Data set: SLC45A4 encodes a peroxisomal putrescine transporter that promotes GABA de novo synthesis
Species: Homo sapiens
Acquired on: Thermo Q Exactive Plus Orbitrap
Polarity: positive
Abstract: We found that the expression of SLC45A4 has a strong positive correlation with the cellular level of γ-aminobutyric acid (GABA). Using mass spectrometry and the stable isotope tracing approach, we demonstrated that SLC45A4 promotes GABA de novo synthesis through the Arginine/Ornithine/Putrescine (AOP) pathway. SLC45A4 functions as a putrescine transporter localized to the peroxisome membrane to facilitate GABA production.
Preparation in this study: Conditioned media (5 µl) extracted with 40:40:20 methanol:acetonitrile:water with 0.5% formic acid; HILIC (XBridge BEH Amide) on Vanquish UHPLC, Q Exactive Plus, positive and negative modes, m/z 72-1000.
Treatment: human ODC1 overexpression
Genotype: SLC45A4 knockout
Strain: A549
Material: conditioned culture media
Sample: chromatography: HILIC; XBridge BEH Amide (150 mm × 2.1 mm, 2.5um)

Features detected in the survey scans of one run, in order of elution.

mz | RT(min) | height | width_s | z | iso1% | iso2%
142.086 | 13.49 | 4.5e4 | 76 | - | - | -
230.139 | 13.49 | 4.4e4 | 114 | - | - | -
503.330 | 13.49 | 4.3e4 | 4 | - | - | -
207.018 | 13.51 | 4.1e4 | 16 | - | - | -
145.061 | 13.52 | 3.9e4 | 6 | - | - | -
205.107 | 13.53 | 3.8e4 | 11 | - | - | -
202.107 | 13.53 | 3.8e4 | 6 | - | - | -
153.091 | 13.54 | 4.5e4 | 56 | - | - | -
302.269 | 13.54 | 4.2e4 | 23 | - | - | -
158.067 | 13.54 | 4.2e4 | 5 | - | - | -
318.264 | 13.54 | 4.1e4 | 5 | - | - | -
179.118 | 13.54 | 3.9e4 | 12 | - | - | -
173.129 | 13.54 | 4.4e4 | 7 | - | - | -
113.054 | 13.55 | 4.3e4 | 13 | - | - | -
401.207 | 13.55 | 4.2e4 | 11 | - | - | -
372.259 | 13.56 | 4.7e4 | 25 | - | - | -
185.117 | 13.56 | 4.6e4 | 27 | - | - | -
262.165 | 13.56 | 4.0e4 | 13 | - | - | -
128.107 | 13.56 | 3.8e4 | 16 | - | - | -
262.907 | 13.57 | 4.5e4 | 49 | - | - | -
111.081 | 13.57 | 4.2e4 | 29 | - | - | -
247.227 | 13.57 | 5.0e4 | 371 | - | - | -
256.263 | 13.57 | 4.8e4 | 53 | - | - | -
158.922 | 13.59 | 4.0e4 | 25 | - | - | -
117.030 | 13.59 | 3.7e4 | 3 | - | - | -
564.359 | 13.60 | 4.1e4 | 16 | - | - | -
182.139 | 13.60 | 4.0e4 | 10 | - | - | -
84.045 | 13.60 | 3.9e4 | 24 | - | - | -
650.396 | 13.60 | 3.9e4 | 3 | - | - | -
200.237 | 13.60 | 3.8e4 | 11 | - | - | -
274.274 | 13.60 | 4.4e4 | 83 | - | - | -
503.330 | 13.60 | 4.2e4 | 9 | - | - | -
228.150 | 13.60 | 3.9e4 | 3 | - | - | -
150.113 | 13.62 | 4.3e4 | 60 | - | - | -
198.113 | 13.64 | 4.6e4 | 80 | - | - | -
126.092 | 13.65 | 4.0e4 | 11 | - | - | -
158.096 | 13.65 | 3.9e4 | 4 | - | - | -
226.165 | 13.65 | 3.8e4 | 22 | - | - | -
184.118 | 13.66 | 4.2e4 | 48 | - | - | -
393.298 | 13.68 | 5.1e4 | 103 | - | - | -
227.175 | 13.68 | 4.2e4 | 30 | - | - | -
166.098 | 13.68 | 4.2e4 | 4 | - | - | -
179.128 | 13.68 | 3.8e4 | 9 | - | - | -
157.170 | 13.68 | 3.8e4 | 6 | - | - | -
200.201 | 13.68 | 3.7e4 | 4 | - | - | -
250.058 | 13.71 | 3.8e4 | 9 | - | - | -
205.033 | 13.74 | 3.8e4 | 14 | - | - | -
198.185 | 13.75 | 4.4e4 | 84 | - | - | -
272.258 | 13.75 | 4.1e4 | 46 | - | - | -
328.145 | 13.75 | 3.8e4 | 6 | - | - | -
200.968 | 13.76 | 3.8e4 | 10 | - | - | -
183.077 | 13.77 | 3.9e4 | 3 | - | - | -
503.330 | 13.78 | 4.6e4 | 20 | - | - | -
169.086 | 13.78 | 4.1e4 | 18 | - | - | -
89.048 | 13.78 | 3.8e4 | 10 | - | - | -
185.117 | 13.79 | 4.0e4 | 8 | - | - | -
214.984 | 13.80 | 5.8e4 | 145 | - | - | -
95.086 | 13.81 | 4.0e4 | 13 | - | - | -
160.062 | 13.82 | 5.1e4 | 112 | - | - | -
392.287 | 13.83 | 3.8e4 | 8 | - | - | -
128.107 | 13.83 | 4.3e4 | 75 | - | - | -
252.189 | 13.83 | 4.2e4 | 8 | - | - | -
157.170 | 13.83 | 4.0e4 | 11 | - | - | -
268.175 | 13.83 | 3.8e4 | 6 | - | - | -
155.107 | 13.84 | 4.0e4 | 45 | - | - | -
197.128 | 13.84 | 3.9e4 | 37 | - | - | -
211.096 | 13.84 | 3.8e4 | 3 | - | - | -
174.149 | 13.84 | 4.7e4 | 117 | - | - | -
200.237 | 13.84 | 4.4e4 | 54 | - | - | -
302.196 | 13.84 | 4.3e4 | 26 | - | - | -
240.884 | 13.85 | 4.3e4 | 15 | - | - | -
204.123 | 13.85 | 4.0e4 | 14 | - | - | -
95.086 | 13.87 | 3.9e4 | 6 | - | - | -
183.077 | 13.88 | 4.2e4 | 13 | - | - | -
371.252 | 13.88 | 4.2e4 | 4 | - | - | -
200.023 | 13.88 | 3.9e4 | 20 | - | - | -
183.113 | 13.88 | 3.7e4 | 21 | - | - | -
109.102 | 13.89 | 3.9e4 | 13 | - | - | -
222.170 | 13.89 | 3.8e4 | 10 | - | - | -
227.212 | 13.89 | 3.8e4 | 10 | - | - | -
94.066 | 13.90 | 3.9e4 | 6 | - | - | -
213.160 | 13.91 | 4.3e4 | 281 | - | - | -
366.139 | 13.93 | 3.8e4 | 3 | - | - | -
226.144 | 13.93 | 6.1e4 | 687 | - | - | -
262.165 | 13.93 | 3.7e4 | 2 | - | - | -
205.107 | 13.94 | 4.0e4 | 7 | - | - | -
153.103 | 13.94 | 4.6e4 | 45 | - | - | -
179.118 | 13.94 | 3.9e4 | 17 | - | - | -
244.227 | 13.95 | 4.3e4 | 70 | - | - | -
564.359 | 13.95 | 4.0e4 | 13 | - | - | -
151.087 | 13.95 | 3.9e4 | 7 | - | - | -
166.098 | 13.95 | 3.9e4 | 9 | - | - | -
222.149 | 13.96 | 4.1e4 | 24 | - | - | -
372.259 | 14.00 | 4.0e4 | 9 | - | - | -
95.086 | 14.02 | 3.9e4 | 4 | - | - | -
240.131 | 14.03 | 5.4e4 | 162 | - | - | -
371.252 | 14.03 | 4.1e4 | 3 | - | - | -
173.129 | 14.03 | 4.3e4 | 60 | - | - | -
169.086 | 14.05 | 4.2e4 | 13 | - | - | -
268.176 | 14.05 | 3.9e4 | 27 | - | - | -
111.081 | 14.06 | 4.2e4 | 29 | - | - | -
205.033 | 14.08 | 3.9e4 | 20 | - | - | -
166.098 | 14.09 | 4.0e4 | 26 | - | - | -
153.103 | 14.09 | 4.0e4 | 11 | - | - | -
226.165 | 14.09 | 3.9e4 | 5 | - | - | -
225.110 | 14.09 | 3.7e4 | 11 | - | - | -
302.196 | 14.11 | 4.0e4 | 5 | - | - | -
113.054 | 14.17 | 4.0e4 | 13 | - | - | -
103.039 | 14.18 | 4.3e4 | 48 | - | - | -
503.330 | 14.19 | 3.9e4 | 7 | - | - | -
175.108 | 14.20 | 4.1e4 | 18 | - | - | -
429.275 | 14.20 | 3.8e4 | 3 | - | - | -
142.086 | 14.20 | 3.8e4 | 44 | - | - | -
256.263 | 14.20 | 3.8e4 | 6 | - | - | -
226.165 | 14.21 | 3.8e4 | 3 | - | - | -
392.287 | 14.22 | 3.8e4 | 15 | - | - | -
112.076 | 14.24 | 3.9e4 | 8 | - | - | -
650.396 | 14.26 | 3.7e4 | 9 | - | - | -
420.279 | 14.27 | 4.6e4 | 71 | - | - | -
228.123 | 14.30 | 3.9e4 | 2 | - | - | -
252.189 | 14.30 | 4.7e4 | 90 | - | - | -
205.107 | 14.30 | 3.9e4 | 5 | - | - | -
227.175 | 14.30 | 3.8e4 | 10 | - | - | -
200.968 | 14.31 | 4.5e4 | 26 | - | - | -
205.033 | 14.31 | 4.1e4 | 28 | - | - | -
105.043 | 14.31 | 4.0e4 | 73 | - | - | -
151.087 | 14.31 | 3.8e4 | 6 | - | - | -
372.259 | 14.32 | 4.2e4 | 14 | - | - | -
157.170 | 14.33 | 3.9e4 | 31 | - | - | -
182.139 | 14.35 | 4.6e4 | 45 | - | - | -
372.259 | 14.36 | 4.0e4 | 20 | - | - | -
564.359 | 14.36 | 3.8e4 | 2 | - | - | -
222.149 | 14.38 | 3.9e4 | 26 | - | - | -
240.884 | 14.39 | 3.9e4 | 19 | - | - | -
163.983 | 14.40 | 3.7e4 | 39 | - | - | -
414.270 | 14.41 | 3.9e4 | 5 | - | - | -
158.097 | 14.41 | 4.1e4 | 12 | - | - | -
258.103 | 14.41 | 3.9e4 | 2 | - | - | -
131.082 | 14.42 | 4.0e4 | 17 | - | - | -
401.207 | 14.44 | 8.6e4 | 109 | - | - | -
112.076 | 14.47 | 4.2e4 | 72 | - | - | -
370.244 | 14.47 | 4.2e4 | 47 | - | - | -
153.103 | 14.48 | 4.2e4 | 16 | - | - | -
179.118 | 14.49 | 3.9e4 | 18 | - | - | -
166.052 | 14.55 | 4.0e4 | 22 | - | - | -
335.181 | 14.58 | 4.3e4 | 29 | - | - | -
117.066 | 14.58 | 3.9e4 | 25 | - | - | -
143.118 | 14.59 | 6.6e4 | 397 | - | - | -
135.102 | 14.59 | 3.8e4 | 8 | - | - | -
198.185 | 14.64 | 4.0e4 | 41 | - | - | -
301.056 | 14.64 | 3.9e4 | 6 | - | - | -
208.935 | 14.65 | 5.8e4 | 259 | - | - | -
503.330 | 14.66 | 4.1e4 | 4 | - | - | -
278.211 | 14.66 | 3.8e4 | 21 | - | - | -
131.056 | 14.70 | 3.9e4 | 41 | - | - | -
203.934 | 14.71 | 5.3e4 | 97 | - | - | -
154.123 | 14.71 | 4.0e4 | 50 | - | - | -
266.160 | 14.71 | 3.8e4 | 15 | - | - | -
153.103 | 14.73 | 4.2e4 | 26 | - | - | -
143.082 | 14.74 | 3.9e4 | 16 | - | - | -
178.134 | 14.75 | 4.2e4 | 88 | - | - | -
197.968 | 14.76 | 5.4e4 | 125 | - | - | -
157.050 | 14.76 | 3.8e4 | 48 | - | - | -
240.884 | 14.77 | 4.2e4 | 55 | - | - | -
210.113 | 14.78 | 4.2e4 | 54 | - | - | -
335.181 | 14.79 | 4.3e4 | 61 | - | - | -
244.227 | 14.79 | 3.9e4 | 40 | - | - | -
230.139 | 14.80 | 4.3e4 | 53 | - | - | -
207.086 | 14.83 | 4.1e4 | 7 | - | - | -
302.196 | 14.83 | 3.9e4 | 55 | - | - | -
366.139 | 14.83 | 3.8e4 | 9 | - | - | -
233.100 | 14.85 | 5.4e4 | 103 | - | - | -
256.263 | 14.85 | 3.9e4 | 44 | - | - | -
183.113 | 14.89 | 4.0e4 | 11 | - | - | -
371.252 | 14.89 | 3.9e4 | 4 | - | - | -
130.050 | 14.90 | 4.0e4 | 22 | - | - | -
274.274 | 14.90 | 3.9e4 | 24 | - | - | -
198.113 | 14.90 | 3.9e4 | 60 | - | - | -
205.033 | 14.91 | 3.9e4 | 17 | - | - | -
200.237 | 14.93 | 3.8e4 | 17 | - | - | -
151.087 | 14.94 | 3.9e4 | 5 | - | - | -
372.259 | 14.98 | 4.7e4 | 45 | - | - | -
222.170 | 15.00 | 4.2e4 | 16 | - | - | -
200.237 | 15.00 | 3.8e4 | 5 | - | - | -
280.954 | 15.00 | 3.8e4 | 18 | - | - | -
100.051 | 15.01 | 4.0e4 | 29 | - | - | -
172.058 | 15.01 | 5.1e4 | 130 | - | - | -
225.196 | 15.01 | 3.8e4 | 6 | - | - | -
181.134 | 15.02 | 4.1e4 | 97 | - | - | -
200.005 | 15.03 | 3.9e4 | 10 | - | - | -
207.018 | 15.03 | 3.8e4 | 25 | - | - | -
153.103 | 15.07 | 3.8e4 | 19 | - | - | -
224.186 | 15.20 | 4.1e4 | 122 | - | - | -
200.968 | 15.20 | 4.0e4 | 26 | - | - | -
166.098 | 15.21 | 3.9e4 | 35 | - | - | -
160.062 | 15.27 | 3.9e4 | 23 | - | - | -
182.139 | 15.28 | 4.4e4 | 73 | - | - | -
189.073 | 15.29 | 2.0e5 | 363 | - | - | -
429.275 | 15.29 | 3.8e4 | 4 | - | - | -
115.095 | 15.31 | 3.9e4 | 7 | - | - | -
